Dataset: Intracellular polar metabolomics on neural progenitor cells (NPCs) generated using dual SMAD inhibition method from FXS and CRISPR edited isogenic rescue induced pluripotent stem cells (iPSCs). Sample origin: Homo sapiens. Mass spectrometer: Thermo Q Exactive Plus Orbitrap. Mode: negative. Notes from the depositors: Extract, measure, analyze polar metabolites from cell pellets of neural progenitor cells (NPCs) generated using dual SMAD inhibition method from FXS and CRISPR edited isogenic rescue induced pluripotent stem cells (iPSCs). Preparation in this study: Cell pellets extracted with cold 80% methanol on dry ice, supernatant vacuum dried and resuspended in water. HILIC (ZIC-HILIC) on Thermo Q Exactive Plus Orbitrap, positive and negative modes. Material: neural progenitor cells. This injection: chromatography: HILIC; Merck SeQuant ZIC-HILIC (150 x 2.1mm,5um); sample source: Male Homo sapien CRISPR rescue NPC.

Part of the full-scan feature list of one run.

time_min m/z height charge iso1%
2.44 146.045 9.2e4 - -
2.46 222.897 8.9e5 - -
2.46 136.047 3.9e5 - -
2.46 163.039 1.2e5 - -
2.46 207.077 1.1e5 - -
2.46 137.060 1.0e5 - -
2.46 190.050 9.4e4 - -
2.46 542.218 9.1e4 1 31
2.46 218.068 8.7e4 - -
2.46 140.071 8.7e4 - -
2.48 166.887 4.6e5 - -
2.48 226.891 3.1e5 - -
2.48 118.899 2.7e5 - -
2.48 133.996 1.1e5 - -
2.48 124.015 1.0e5 - -
2.48 96.968 9.8e4 - -
2.48 177.066 9.4e4 - -
2.48 324.798 9.2e4 - -
2.48 118.861 9.0e4 - -
2.51 134.051 3.5e5 - -
2.51 132.041 1.4e5 - -
2.51 139.006 9.3e4 - -
2.53 114.027 1.0e5 - -
2.55 95.024 6.8e5 - -
2.55 120.065 6.4e5 - -
2.55 125.034 6.3e5 - -
2.55 108.055 5.3e5 - -
2.55 119.060 4.8e5 - -
2.55 133.059 4.5e5 - -
2.55 201.077 4.3e5 - -
2.55 152.045 3.8e5 - -
2.55 97.039 3.6e5 - -
2.55 166.061 3.5e5 - -
2.55 169.051 3.0e5 - -
2.55 174.066 2.9e5 - -
2.55 199.073 2.6e5 - -
2.55 142.040 2.6e5 - -
2.55 178.061 2.5e5 - -
2.55 146.054 2.4e5 - -
2.55 98.035 2.4e5 - -
2.55 147.030 2.4e5 - -
2.55 155.035 2.4e5 - -
2.55 224.093 2.2e5 - -
2.55 151.061 2.1e5 - -
2.55 176.082 2.1e5 - -
2.55 162.041 2.1e5 - -
2.55 122.071 2.0e5 - -
2.55 167.057 2.0e5 - -
2.55 170.046 2.0e5 - -
2.55 140.045 2.0e5 - -
2.55 162.030 1.9e5 - -
2.55 158.035 1.8e5 - -
2.55 203.057 1.8e5 - -
2.55 201.089 1.7e5 - -
2.55 117.045 1.6e5 - -
2.55 246.099 1.5e5 - -
2.55 218.104 1.4e5 - -
2.55 180.077 1.4e5 - -
2.55 212.057 1.3e5 - -
2.55 144.019 1.2e5 - -
2.55 190.061 1.2e5 - -
2.55 231.088 1.2e5 - -
2.55 208.061 1.1e5 - -
2.55 107.060 1.0e5 - -
2.55 231.100 9.9e4 - -
2.55 241.120 8.9e4 - -
2.55 273.111 8.5e4 - -
2.55 221.067 8.5e4 - -
2.58 171.011 8.9e5 - -
2.58 154.050 1.7e5 - -
2.58 483.353 1.5e5 1 17
2.58 207.066 1.3e5 - -
2.58 220.083 1.0e5 - -
2.58 183.077 1.0e5 - -
2.60 134.042 3.1e5 - -
2.60 122.060 2.3e5 - -
2.60 151.039 2.2e5 - -
2.60 149.000 1.7e5 - -
2.60 95.060 1.4e5 - -
2.60 152.071 1.3e5 - -
2.60 140.071 1.2e5 - -
2.60 192.066 1.1e5 - -
2.60 204.066 8.8e4 - -
2.61 482.349 5.1e5 - -
2.63 213.077 1.5e5 - -
2.63 116.070 1.1e5 - -
2.63 123.066 9.0e4 - -
2.63 163.039 8.9e4 - -
2.63 175.080 8.7e4 - -
2.65 167.034 1.5e5 - -
2.65 168.066 1.4e5 - -
2.65 164.071 1.3e5 - -
2.67 87.007 7.5e5 - -
2.67 169.097 5.4e5 - -
2.67 164.034 1.3e5 - -
2.67 118.021 8.8e4 - -
2.67 133.045 8.5e4 - -
2.70 192.087 5.6e5 - -
2.70 96.984 9.0e4 - -
2.70 205.050 8.7e4 - -
2.70 73.016 8.5e4 - -
2.72 181.991 1.9e5 - -
2.72 143.070 1.1e5 - -
2.72 79.029 1.1e5 - -
2.72 299.087 1.0e5 - -
2.73 392.317 8.6e4 1 29
2.74 153.029 1.8e5 - -
2.74 115.014 1.6e5 - -
2.74 205.072 1.6e5 - -
2.74 97.003 1.5e5 - -
2.74 94.040 1.4e5 - -
2.74 201.089 1.3e5 - -
2.74 84.019 1.3e5 - -
2.74 215.093 1.1e5 - -
2.74 125.071 9.6e4 - -
2.74 212.057 9.5e4 - -
2.74 122.043 8.7e4 - -
2.74 189.089 8.7e4 - -
2.77 123.901 9.7e4 - -
2.79 132.041 1.1e5 - -
2.82 134.051 3.2e5 - -
2.82 134.042 2.5e5 - -
2.82 155.035 1.6e5 - -
2.82 158.035 1.5e5 - -
2.82 197.082 1.1e5 - -
2.82 181.061 1.0e5 - -
2.84 134.041 2.9e5 - -
2.84 195.077 1.2e5 - -
2.84 172.051 1.1e5 - -
2.84 190.061 1.1e5 - -
2.84 158.054 9.9e4 - -
2.89 134.051 3.2e5 - -
2.89 179.034 1.3e5 - -
2.91 101.059 5.4e5 - -
2.91 98.948 2.5e5 - -
2.91 134.053 1.6e5 - -
2.91 146.045 1.1e5 - -
2.91 185.111 9.1e4 - -
2.91 136.990 9.0e4 - -
2.91 148.039 8.9e4 - -
2.93 100.003 1.3e5 - -
2.93 133.996 1.2e5 - -
2.93 76.987 1.1e5 - -
2.93 134.061 9.8e4 - -
2.93 121.059 9.2e4 - -
2.93 179.082 8.3e4 - -
2.96 134.041 3.8e5 - -
2.98 116.927 7.4e5 - -
2.98 426.287 2.2e5 1 26
2.98 177.066 9.9e4 - -
3.01 265.148 3.1e5 - -
3.01 209.045 1.6e5 - -
3.03 94.003 3.7e5 - -
3.03 134.042 3.3e5 - -
3.03 138.030 2.8e5 - -
3.03 115.014 1.9e5 - -
3.03 151.061 1.7e5 - -
3.03 197.092 1.6e5 - -
3.03 126.018 1.5e5 - -
3.03 90.026 1.2e5 - -
3.03 93.044 1.2e5 - -
3.03 79.029 1.2e5 - -
3.03 125.071 1.2e5 - -
3.03 156.066 1.1e5 - -
3.03 201.089 1.1e5 - -
3.03 302.066 1.1e5 - -
3.03 149.054 1.0e5 - -
3.03 121.003 9.6e4 - -
3.03 189.041 9.3e4 - -
3.05 135.055 3.6e5 - -
3.05 155.035 1.7e5 - -
3.05 79.956 1.5e5 - -
3.05 97.003 1.4e5 - -
3.05 122.071 1.3e5 - -
3.05 108.032 1.3e5 - -
3.05 217.072 1.2e5 - -
3.05 172.070 1.1e5 - -
3.05 155.045 1.1e5 - -
3.05 192.980 1.0e5 - -
3.05 218.068 1.0e5 - -
3.05 197.082 9.8e4 - -
3.05 195.066 8.8e4 - -
3.05 185.111 8.7e4 - -
3.08 90.970 9.5e4 - -
3.10 168.049 8.3e4 - -
3.12 97.065 1.2e5 - -
3.12 117.927 1.1e5 - -
3.12 116.070 9.6e4 - -
3.15 135.011 2.8e5 - -
3.15 79.029 9.7e4 - -
3.15 210.931 8.7e4 - -
3.17 128.938 1.2e5 - -
3.17 164.071 9.7e4 - -
3.17 96.984 8.5e4 - -
3.20 116.927 8.2e5 - -
3.20 134.041 3.4e5 - -
3.20 83.948 1.4e5 - -
3.20 218.104 1.4e5 - -
3.20 128.927 1.3e5 - -
3.20 107.060 1.2e5 - -
